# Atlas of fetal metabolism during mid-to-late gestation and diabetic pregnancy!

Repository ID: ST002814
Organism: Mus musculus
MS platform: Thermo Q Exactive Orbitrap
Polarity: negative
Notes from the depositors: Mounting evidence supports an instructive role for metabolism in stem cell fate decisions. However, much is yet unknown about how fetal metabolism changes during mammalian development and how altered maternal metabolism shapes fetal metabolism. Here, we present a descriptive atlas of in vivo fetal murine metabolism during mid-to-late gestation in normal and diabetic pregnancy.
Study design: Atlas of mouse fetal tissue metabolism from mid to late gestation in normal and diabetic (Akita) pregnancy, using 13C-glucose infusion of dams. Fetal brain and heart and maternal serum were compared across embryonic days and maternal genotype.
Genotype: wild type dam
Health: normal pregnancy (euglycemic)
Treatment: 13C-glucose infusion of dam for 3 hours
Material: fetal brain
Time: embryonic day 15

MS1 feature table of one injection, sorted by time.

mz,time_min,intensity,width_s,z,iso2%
166.0380,0.54,1.4e4,34,-,-
237.1321,0.71,1.0e4,58,-,-
182.9960,0.77,2.2e4,41,-,-
182.9250,0.77,1.0e4,31,-,-
184.9685,0.83,1.5e4,41,-,-
223.1316,0.88,1.0e4,54,-,-
182.9553,0.94,7.4e4,40,-,-
166.0301,0.94,2.9e4,34,-,-
106.0390,0.99,2.5e4,20,-,-
184.9850,1.11,2.7e4,10,-,-
166.0637,1.11,2.2e4,58,-,-
166.0375,1.11,1.4e4,14,-,-
166.0762,1.16,3.1e4,40,-,-
166.0456,1.16,2.7e4,51,-,-
166.0462,1.16,2.2e4,17,-,-
184.9505,1.16,2.2e4,30,-,-
184.9873,1.22,2.9e4,40,-,-
184.9416,1.22,1.0e4,54,-,-
865.4962,1.38,2.1e5,12,1,-
808.5057,1.38,2.1e5,12,-,-
838.5539,1.38,2.0e5,15,-,-
416.7573,1.38,1.8e5,12,-,-
880.5051,1.38,1.2e5,17,1,-
819.5123,1.38,9.6e4,12,-,-
485.2094,1.43,1.4e5,23,-,-
428.2045,1.43,1.1e5,17,-,-
739.5068,1.43,9.9e4,20,-,-
359.1421,1.43,9.6e4,20,-,-
93.6175,1.43,8.8e4,11,-,-
367.3551,1.43,8.3e4,23,-,-
564.3398,1.43,7.4e4,12,-,-
136.8206,1.43,6.0e4,14,-,-
91.2858,1.43,4.0e4,23,-,-
469.2461,1.48,2.1e5,20,-,-
293.1765,1.48,1.8e5,23,-,-
896.5925,1.48,1.2e5,29,1,-
307.1923,1.48,1.0e5,20,-,-
806.5500,1.48,9.0e4,26,-,-
716.5172,1.48,6.8e4,37,-,-
421.2227,1.48,6.8e4,23,-,-
